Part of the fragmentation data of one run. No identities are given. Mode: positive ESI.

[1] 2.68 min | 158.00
ProductMz,Int.
78.9977,13
97.0081,49
106.9924,26
111.0238,2
125.0027,100
139.0183,5
148.0188,2
158.0027,3

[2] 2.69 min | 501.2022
ProductMz,Int.
91.0548,4
103.0547,6
107.0497,4
119.0493,4
120.0812,3
121.0649,5
136.0758,2
146.0601,13
147.0436,2
162.0551,8
188.0705,1
189.0792,1
190.0862,60
455.1999,2
501.2018,100

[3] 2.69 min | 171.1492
ProductMz,Int.
53.9400,1
55.0551,12
66.0662,4
66.0700,1
69.0706,5
72.0452,55
83.0863,14
84.0814,1
88.9528,3
89.0716,54
97.0081,5
107.0862,1
120.0242,1
121.9503,1
125.0959,2
126.9558,5
130.0085,2
144.9660,4
148.0187,7
153.0910,1
171.1493,100

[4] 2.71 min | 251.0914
ProductMz,Int.
91.0547,1
95.0497,1
119.0492,1
120.0569,1
135.0806,1
147.0442,2
148.0521,1
161.0598,2
162.0673,1
165.0550,1
175.0390,1
176.0468,4
177.0547,1
179.0339,1
189.0536,1
190.0624,2
191.0703,2
193.0496,17
194.0576,1
207.0656,3
208.0741,1
218.0572,2
219.0655,2
221.0444,20
236.0679,13
251.0914,100

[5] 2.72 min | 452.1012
ProductMz,Int.
70.0660,2
149.0235,9
151.0391,28
180.9954,2
208.9906,6
213.0215,5
223.0063,7
250.0170,57
268.0278,2
270.0421,2
296.0224,100
302.0699,7
452.1008,38

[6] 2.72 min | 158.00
ProductMz,Int.
78.9977,15
97.0081,49
106.9924,29
125.0027,100
139.0182,5
148.0186,2
158.0031,3

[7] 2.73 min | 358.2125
ProductMz,Int.
69.0707,10
84.0451,9
86.0970,3
130.0505,2
144.0809,100
156.0811,6
161.1073,5
170.0965,3
182.0965,6
197.1198,3
212.1434,64
227.1176,7
229.1693,5
273.1235,5
290.1501,13
341.1866,2
358.2126,77

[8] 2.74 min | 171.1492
ProductMz,Int.
53.9398,3
55.0551,13
69.0706,7
70.9424,1
72.0451,56
83.0862,16
88.9531,3
89.0715,57
93.0701,1
94.0615,1
97.0080,5
107.0859,1
111.0807,1
120.0238,2
121.9501,3
126.9555,4
130.0082,2
135.1165,2
144.9662,4
147.9648,1
148.0183,4
171.1492,100

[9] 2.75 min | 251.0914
ProductMz,Int.
91.0547,1
95.0496,1
107.0858,1
119.0495,1
120.0573,1
147.0440,2
148.0518,2
161.0597,2
162.0666,1
176.0472,3
177.0546,2
179.0339,1
189.0544,1
190.0626,3
191.0708,2
193.0496,17
207.0651,2
208.0370,1
218.0575,2
219.0653,2
221.0444,19
236.0679,13
251.0915,100

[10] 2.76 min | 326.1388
ProductMz,Int.
252.1009,1
268.0966,3
279.0894,2
280.0962,3
294.1125,18
296.0916,11
310.1075,5
311.1154,1
326.1388,100

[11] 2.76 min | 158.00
ProductMz,Int.
78.9977,14
97.0081,46
106.9924,28
121.0077,2
125.0027,100
139.0183,6
148.0187,2
158.0029,2

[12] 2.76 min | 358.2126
ProductMz,Int.
69.0707,12
84.0451,8
130.0500,4
144.0809,100
156.0808,4
161.1073,6
168.0813,2
170.0963,3
182.0966,7
197.1198,3
212.1434,62
227.1183,6
229.1701,6
273.1237,6
290.1500,13
341.1865,3
358.2126,87

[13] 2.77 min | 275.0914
ProductMz,Int.
163.0755,1
173.0595,1
183.0801,1
187.0754,1
191.0699,10
197.0598,1
201.0907,2
211.0761,5
214.0634,1
215.0703,3
229.0861,9
233.0809,46
242.0567,4
257.0809,28
275.0914,100

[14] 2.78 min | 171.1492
ProductMz,Int.
53.9398,3
55.0551,10
69.0706,6
72.0452,54
78.9978,1
83.0862,14
88.9533,3
89.0716,58
93.0530,1
94.0610,1
97.0082,6
97.0651,1
103.9399,1
120.0238,1
126.9556,4
128.9513,1
130.0082,2
144.9663,3
148.0181,7
171.1493,100

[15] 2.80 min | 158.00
ProductMz,Int.
78.9977,14
97.0081,47
106.9924,28
125.0027,100
139.0182,5
148.0187,2
158.0028,3

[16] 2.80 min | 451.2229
ProductMz,Int.
69.0706,2
103.0546,3
120.0811,10
146.0600,7
190.0862,72
451.2227,100

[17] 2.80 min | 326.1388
ProductMz,Int.
65.9692,3
65.9730,4
84.9919,1
86.0970,1
187.0475,1
225.1731,1
257.0953,1
268.0972,3
280.0964,1
294.1126,17
296.0919,11
310.1077,4
311.1149,1
321.0545,1
326.1386,100

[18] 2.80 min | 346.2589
ProductMz,Int.
86.0970,100
132.1020,76
346.2587,67

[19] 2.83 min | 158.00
ProductMz,Int.
78.9977,15
97.0081,48
106.9923,27
125.0027,100
139.0183,6
148.0185,2
158.0031,2

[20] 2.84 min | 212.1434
ProductMz,Int.
69.0706,2
70.0658,1
120.0813,3
129.0699,7
130.0654,6
140.0524,1
143.0744,1
143.0852,1
144.0805,4
154.0648,1
155.0726,1
156.0809,19
157.0885,8
168.0808,10
169.0886,16
170.0963,17
182.0961,4
183.1044,3
188.7740,1
195.0761,1
197.1202,5
210.1270,1
212.1434,100

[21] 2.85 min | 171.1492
ProductMz,Int.
53.9400,2
55.0550,10
69.0705,5
72.0451,56
83.0862,15
88.9531,3
89.0715,59
97.0082,5
107.0856,1
120.0234,1
126.9557,3
128.9510,1
130.0080,2
135.1167,3
144.9660,4
148.0181,7
171.1492,100

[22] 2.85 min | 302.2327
ProductMz,Int.
86.0970,100
132.1020,80
302.2325,33

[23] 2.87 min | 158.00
ProductMz,Int.
78.9977,15
97.0081,52
106.9924,29
125.0027,100
139.0183,5
148.0186,2
158.0029,2

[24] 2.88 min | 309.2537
ProductMz,Int.
55.0549,1
57.0706,2
58.0661,2
67.0551,2
81.0705,16
84.0813,5
85.0288,2
95.0861,4
97.1015,1
123.1170,38
125.0963,1
170.1177,2
190.1582,1
208.1689,1
236.1644,26
253.8868,1
309.2535,100

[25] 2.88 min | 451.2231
ProductMz,Int.
69.0706,2
120.0811,13
146.0601,4
190.0863,71
368.9701,11
405.2171,2
451.2231,100

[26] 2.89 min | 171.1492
ProductMz,Int.
53.9398,3
55.0550,10
69.0707,5
72.0451,57
83.0862,16
89.0716,58
93.0579,1
97.0082,6
107.0861,3
111.0808,1
120.0240,2
126.9555,4
130.0079,3
135.1172,3
144.9660,4
148.0180,6
171.1492,100

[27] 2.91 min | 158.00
ProductMz,Int.
78.9977,16
97.0082,50
106.9924,26
125.0028,100
139.0182,4
148.0188,2
158.0027,3

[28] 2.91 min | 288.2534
ProductMz,Int.
55.0551,3
86.0971,100
132.1020,86
288.2534,28

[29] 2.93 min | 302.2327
ProductMz,Int.
86.0971,100
132.1021,86
302.2328,42

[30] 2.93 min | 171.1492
ProductMz,Int.
53.9399,1
55.0552,12
67.0140,2
69.0706,3
72.0452,60
83.0863,14
89.0716,62
95.0855,1
97.0081,6
97.0655,2
120.0234,2
121.9505,1
126.9556,5
130.0081,3
135.1163,1
144.9662,4
147.9644,3
148.0183,6
171.1493,100

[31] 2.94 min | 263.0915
ProductMz,Int.
157.0651,5
161.0600,2
185.0598,35
189.0546,2
201.0540,3
202.0628,2
206.0573,12
213.0543,15
221.0806,13
230.0576,23
233.0443,5
245.0809,100
248.0682,14
263.0914,94

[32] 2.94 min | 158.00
ProductMz,Int.
78.9977,15
97.0082,49
106.9924,28
125.0028,100
139.0183,6
148.0186,2
158.0029,2

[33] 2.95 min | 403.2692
ProductMz,Int.
55.0551,12
67.0549,15
69.0706,24
79.0547,15
81.0706,24
83.0862,18
91.0548,11
93.0705,21
95.0497,3
95.0859,11
97.0655,5
99.0810,11
105.0699,5
107.0859,10
109.0653,4
109.1019,4
111.0807,5
115.0751,3
121.1014,14
127.0394,15
129.0907,3
133.1017,4
135.1170,11
175.1488,3
331.2260,22
349.2375,59
367.2481,100
385.2575,11

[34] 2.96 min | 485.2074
ProductMz,Int.
79.0547,2
103.0549,8
105.0704,4
120.0810,7
128.0494,3
130.0652,1
131.0492,2
146.0603,16
189.0544,1
189.0786,1
190.0863,36
217.0497,2
252.7369,1
272.8864,1
437.9642,1
439.2020,2
449.1579,1
485.2073,100

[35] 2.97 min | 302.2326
ProductMz,Int.
55.0551,2
86.0971,100
132.1021,81
302.2327,37

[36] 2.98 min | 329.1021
ProductMz,Int.
151.0392,1
196.0522,1
197.0603,1
200.0471,1
211.0757,1
213.0547,1
214.0620,1
224.0470,1
225.0545,1
228.0408,1
229.0867,1
239.0703,2
241.0494,4
242.0573,6
253.0494,2
255.0657,1
257.0812,1
267.0663,1
269.0455,2
270.0523,22
284.0701,1
285.0759,25
311.0925,2
329.1021,100

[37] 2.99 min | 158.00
ProductMz,Int.
78.9977,14
97.0081,47
106.9924,28
111.0237,2
125.0027,100
139.0182,5
158.0030,3

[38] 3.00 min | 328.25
ProductMz,Int.
55.0551,2
86.0971,100
95.0860,3
132.1021,77
161.1329,4
179.1430,4
328.2484,67

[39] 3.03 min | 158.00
ProductMz,Int.
78.9977,15
97.0081,51
106.9924,27
125.0027,100
139.0182,5
148.0185,3
158.0029,3

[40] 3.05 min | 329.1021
ProductMz,Int.
86.0970,1
98.9847,2
148.8767,1
211.0744,1
213.0550,1
214.0626,1
225.0551,1
239.0699,1
241.0496,3
242.0572,6
253.0493,1
257.0811,1
269.0449,1
270.0522,19
284.0667,1
285.0759,23
285.1082,1
311.0907,1
329.1018,100

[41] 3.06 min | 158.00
ProductMz,Int.
78.9978,15
97.0082,51
106.9924,29
125.0028,100
139.0183,5
148.0187,3
158.0030,3

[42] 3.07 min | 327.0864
ProductMz,Int.
98.9843,1
213.0543,1
239.0698,1
241.0496,15
242.0573,2
269.0446,3
270.0524,12
284.0681,10
285.0758,12
327.0864,100

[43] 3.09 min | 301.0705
ProductMz,Int.
135.0444,3
151.0391,8
194.0211,4
204.0055,9
219.0290,65
222.0161,12
237.0396,85
269.0447,3
301.0710,100

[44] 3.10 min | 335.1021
ProductMz,Int.
136.0156,2
151.0390,6
152.0427,5
153.0446,3
167.0298,2
169.0494,2
182.0530,3
183.0554,3
209.0444,48
210.0478,58
211.0496,100
221.0339,3
239.0448,2
303.0779,4

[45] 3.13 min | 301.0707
ProductMz,Int.
135.0443,2
151.0392,9
194.0214,4
204.0055,9
219.0291,64
222.0161,13
237.0397,92
269.0445,5
301.0711,100

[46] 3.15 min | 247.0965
ProductMz,Int.
158.0728,3
169.0649,3
171.0803,3
186.0676,11
190.0625,7
198.0676,4
201.0911,25
205.0860,12
214.0625,18
229.0861,100
247.0966,78

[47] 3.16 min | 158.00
ProductMz,Int.
78.9978,14
97.0082,49
106.9924,27
125.0028,100
139.0184,5
148.0186,2
158.0029,3

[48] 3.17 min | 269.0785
ProductMz,Int.
100.9957,1
179.8366,1
185.0592,2
269.0782,100

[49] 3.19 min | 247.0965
ProductMz,Int.
65.8816,3
158.0727,2
169.0646,3
171.0804,3
186.0678,10
190.0625,5
198.0678,4
201.0910,25
205.0862,12
214.0625,19
229.0861,100
247.0966,80

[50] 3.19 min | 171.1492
ProductMz,Int.
53.9399,1
55.0552,11
69.0706,3
72.0452,59
83.0862,16
89.0716,54
94.0611,1
97.0081,5
111.0811,1
120.0240,3
126.9557,4
130.0077,2
144.9662,3
147.9647,1
148.0186,7
171.1493,100

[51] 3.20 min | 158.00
ProductMz,Int.
78.9978,16
97.0082,50
106.9924,28
111.0236,2
125.0028,100
139.0183,5
148.0186,2
158.0031,2

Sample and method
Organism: Penicillium glabrum
Instrument: Q Exactive Plus
Preparation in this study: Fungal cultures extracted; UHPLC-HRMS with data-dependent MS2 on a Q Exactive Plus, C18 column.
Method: UHPLC-HRMS ddMS2 C18 Q Exactive Plus
Dataset: environmental fungi dataset 01
Repository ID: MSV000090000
